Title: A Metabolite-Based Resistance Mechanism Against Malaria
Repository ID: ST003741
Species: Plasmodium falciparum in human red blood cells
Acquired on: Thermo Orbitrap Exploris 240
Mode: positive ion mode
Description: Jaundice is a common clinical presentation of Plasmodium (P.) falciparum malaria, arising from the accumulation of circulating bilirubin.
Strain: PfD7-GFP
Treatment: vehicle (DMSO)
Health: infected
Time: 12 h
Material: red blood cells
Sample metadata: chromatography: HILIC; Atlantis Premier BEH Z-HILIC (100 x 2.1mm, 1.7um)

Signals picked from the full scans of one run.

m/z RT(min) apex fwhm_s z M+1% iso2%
178.0859 0.80 1.4e5 4 - - -
210.1122 0.80 1.4e5 5 - - -
271.1074 0.80 1.2e5 4 - - -
293.1954 0.80 1.2e5 6 - - -
310.2219 0.80 1.0e5 9 - - -
331.1282 0.80 9.1e4 10 - - -
322.2582 0.80 9.0e4 5 - - -
359.1595 0.80 8.8e4 7 - - -
382.2793 0.80 7.8e4 6 - - -
228.1954 0.82 4.3e5 8 1 13 -
392.2175 0.82 2.0e5 5 1 14 -
367.2684 0.82 2.0e5 5 1 20 -
625.1774 0.82 1.6e5 8 1 33 53
255.1124 0.82 1.4e5 4 - - -
240.0863 0.82 1.3e5 9 - - -
404.2062 0.82 1.2e5 5 1 44 -
285.1228 0.82 8.8e4 8 - - -
324.2376 0.82 8.7e4 5 - - -
369.1414 0.82 7.6e4 5 - - -
198.1121 0.82 7.5e4 6 - - -
361.1752 0.82 7.2e4 8 - - -
629.1730 0.82 6.8e4 8 - - -
611.2489 0.82 6.1e4 7 - - -
80.0493 0.83 5.4e5 9 1 6 -
184.0965 0.83 4.1e5 4 - - -
99.0995 0.83 3.9e5 8 - - -
375.1544 0.83 2.6e5 8 1 26 -
152.0703 0.83 2.2e5 5 - - -
182.1536 0.83 2.0e5 3 - - -
214.1798 0.83 1.5e5 6 - - -
207.1588 0.83 1.3e5 4 - - -
331.2084 0.83 7.1e4 4 - - -
231.1586 0.83 6.0e4 4 - - -
326.2531 0.85 4.3e5 5 1 16 -
345.1439 0.85 3.4e5 6 1 24 -
194.0808 0.85 2.5e5 7 - - -
272.1125 0.85 1.8e5 7 - - -
244.1903 0.85 1.5e5 5 - - -
200.1642 0.85 1.3e5 6 - - -
226.1798 0.85 1.2e5 5 - - -
249.1692 0.85 1.1e5 4 - - -
354.2844 0.85 8.9e4 4 - - -
228.0863 0.85 5.6e4 6 - - -
196.0965 0.86 4.2e5 5 - - -
377.1701 0.86 2.2e5 6 1 21 -
296.2426 0.86 2.1e5 5 - - -
82.0649 0.86 2.1e5 8 - - -
273.1668 0.86 1.7e5 4 - - -
186.1485 0.86 1.2e5 6 - - -
295.2110 0.86 8.0e4 5 - - -
242.2838 0.86 7.8e4 7 - - -
356.2637 0.86 6.7e4 5 - - -
224.0914 0.88 4.5e5 5 - - -
172.1329 0.88 3.8e5 7 - - -
242.1019 0.88 1.3e5 7 - - -
116.1067 0.88 1.2e5 13 - - -
316.1175 0.88 1.0e5 5 - - -
422.2280 0.88 6.2e4 5 - - -
395.1806 0.88 5.6e4 5 - - -
176.0703 0.89 3.5e5 4 - - -
393.1650 0.89 3.4e5 6 1 20 -
414.3571 0.89 3.3e5 5 1 30 -
424.3414 0.89 3.2e5 5 1 29 -
228.1226 0.89 1.8e5 5 - - -
317.1126 0.89 1.7e5 5 - - -
378.2017 0.89 1.3e5 4 - - -
355.1258 0.89 1.2e5 5 - - -
198.1485 0.89 1.0e5 6 - - -
216.1590 0.89 9.8e4 5 - - -
284.1699 0.89 9.8e4 4 - - -
412.3414 0.89 9.2e4 4 - - -
528.2332 0.89 8.6e4 5 - - -
624.1698 0.89 6.4e4 8 - - -
342.2478 0.89 6.4e4 4 - - -
342.2116 0.89 6.3e4 5 - - -
228.1590 0.89 5.7e4 5 - - -
237.1693 0.91 2.8e5 4 - - -
268.1751 0.91 2.1e5 4 - - -
274.1281 0.91 2.0e5 4 - - -
386.3258 0.91 2.0e5 4 - - -
398.3257 0.91 1.7e5 5 - - -
370.2429 0.91 1.5e5 4 - - -
358.2429 0.91 1.4e5 4 - - -
423.2743 0.91 1.2e5 4 - - -
407.1805 0.91 1.2e5 5 - - -
445.2875 0.91 1.0e5 5 - - -
183.1488 0.91 8.6e4 6 - - -
421.1598 0.91 8.4e4 6 - - -
467.3005 0.91 8.3e4 5 2 38 -
237.1329 0.91 7.9e4 4 - - -
312.2011 0.91 7.4e4 4 - - -
511.3266 0.91 6.8e4 4 - - -
265.1641 0.91 6.4e4 4 - - -
494.1913 0.91 6.1e4 6 - - -
314.2167 0.92 4.0e5 4 - - -
270.1906 0.92 3.5e5 4 - - -
193.1430 0.92 2.4e5 4 - - -
254.1594 0.92 2.0e5 5 - - -
298.1854 0.92 1.8e5 6 - - -
401.2612 0.92 1.7e5 5 2 29 -
253.1641 0.92 1.7e5 5 - - -
372.3101 0.92 1.6e5 4 - - -
226.1070 0.92 1.5e5 3 - - -
244.1175 0.92 1.5e5 6 - - -
379.2480 0.92 1.4e5 4 - - -
228.2681 0.92 1.4e5 6 - - -
326.2167 0.92 1.4e5 4 - - -
154.0859 0.92 1.0e5 6 - - -
215.1248 0.92 1.0e5 5 - - -
370.2946 0.92 7.0e4 4 - - -
282.1906 0.94 4.3e5 4 - - -
284.2062 0.94 3.7e5 5 - - -
258.0967 0.94 3.4e5 5 - - -
391.1492 0.94 3.3e5 4 - - -
652.4099 0.94 3.0e5 4 - - -
363.1543 0.94 2.9e5 4 - - -
170.1172 0.94 2.8e5 5 - - -
319.1283 0.94 2.6e5 4 - - -
287.0803 0.94 2.5e5 5 - - -
288.2892 0.94 2.4e5 3 - - -
244.2630 0.94 2.3e5 4 - - -
223.1537 0.94 2.3e5 6 - - -
230.2474 0.94 2.1e5 6 - - -
188.1277 0.94 2.0e5 4 - - -
238.1644 0.94 1.8e5 3 - - -
190.0859 0.94 1.6e5 5 - - -
328.2324 0.94 1.5e5 4 - - -
214.1070 0.94 1.5e5 6 - - -
230.1019 0.94 1.4e5 3 - - -
619.1625 0.94 1.2e5 5 - - -
267.1798 0.94 1.1e5 3 - - -
379.1493 0.94 9.8e4 9 - - -
409.1597 0.94 8.8e4 6 - - -
797.0530 0.95 5.7e5 5 - - -
757.2509 0.95 5.1e5 3 - - -
890.7056 0.95 5.1e5 4 - - -
212.1488 0.95 5.1e5 6 - - -
841.1658 0.95 4.9e5 4 - - -
841.1108 0.95 4.5e5 3 3 120 -
797.3165 0.95 4.4e5 3 - - -
797.0002 0.95 4.3e5 5 - - -
757.2005 0.95 4.2e5 3 - - -
757.3511 0.95 4.2e5 4 - - -
796.9479 0.95 4.1e5 4 - - -
190.9790 0.95 3.9e5 6 - - -
186.9806 0.95 3.8e5 6 - - -
277.1042 0.95 3.7e5 3 - - -
796.8952 0.95 3.5e5 3 - - -
890.5877 0.95 3.5e5 4 - - -
261.1304 0.95 3.4e5 3 - - -
316.2112 0.95 3.3e5 4 - - -
841.5552 0.95 3.0e5 4 - - -
757.4503 0.95 2.6e5 3 - - -
841.6123 0.95 2.6e5 3 - - -
890.9997 0.95 2.5e5 4 - - -
192.9758 0.95 2.3e5 4 - - -
246.1695 0.95 2.2e5 3 - - -
524.3703 0.95 2.1e5 3 - - -
890.9405 0.95 2.0e5 5 - - -
133.0856 0.95 1.9e5 5 - - -
228.2317 0.95 1.9e5 3 - - -
298.0963 0.95 1.7e5 6 - - -
721.3352 0.95 1.7e5 3 - - -
125.1070 0.95 1.7e5 4 - - -
89.0594 0.95 1.6e5 6 - - -
201.1383 0.95 1.6e5 11 - - -
202.1798 0.95 1.5e5 9 - - -
177.1117 0.95 1.5e5 3 - - -
139.1227 0.95 1.4e5 5 - - -
891.0588 0.95 1.4e5 4 - - -
130.1555 0.95 1.2e5 3 - - -
796.8411 0.95 1.2e5 5 - - -
217.1542 0.95 1.2e5 4 - - -
799.0501 0.95 1.2e5 3 - - -
797.4731 0.95 1.2e5 6 - - -
794.4442 0.95 1.2e5 4 - - -
222.1484 0.95 1.2e5 5 - - -
246.0967 0.95 9.3e4 4 - - -
721.2872 0.95 9.1e4 5 - - -
178.1222 0.95 8.3e4 5 - - -
891.1177 0.95 8.2e4 3 - - -
844.2749 0.95 8.0e4 4 - - -
232.1179 0.95 8.0e4 6 - - -
260.1851 0.95 7.9e4 5 - - -
794.6457 0.95 7.7e4 6 - - -
844.5507 0.95 6.8e4 4 - - -
188.9782 0.95 6.3e4 8 - - -
894.4061 0.95 6.1e4 6 - - -
841.2775 0.97 5.5e5 5 - - -
841.3329 0.97 5.4e5 4 - - -
194.1171 0.97 4.3e5 6 - - -
76.0391 0.97 3.9e5 53 - - -
797.1582 0.97 3.7e5 5 - - -
233.0781 0.97 3.6e5 6 - - -
890.8226 0.97 3.4e5 4 - - -
185.9830 0.97 2.7e5 6 - - -
167.0124 0.97 2.1e5 5 - - -
181.9879 0.97 2.0e5 6 - - -
757.4010 0.97 1.9e5 5 - - -
797.3687 0.97 1.6e5 4 - - -
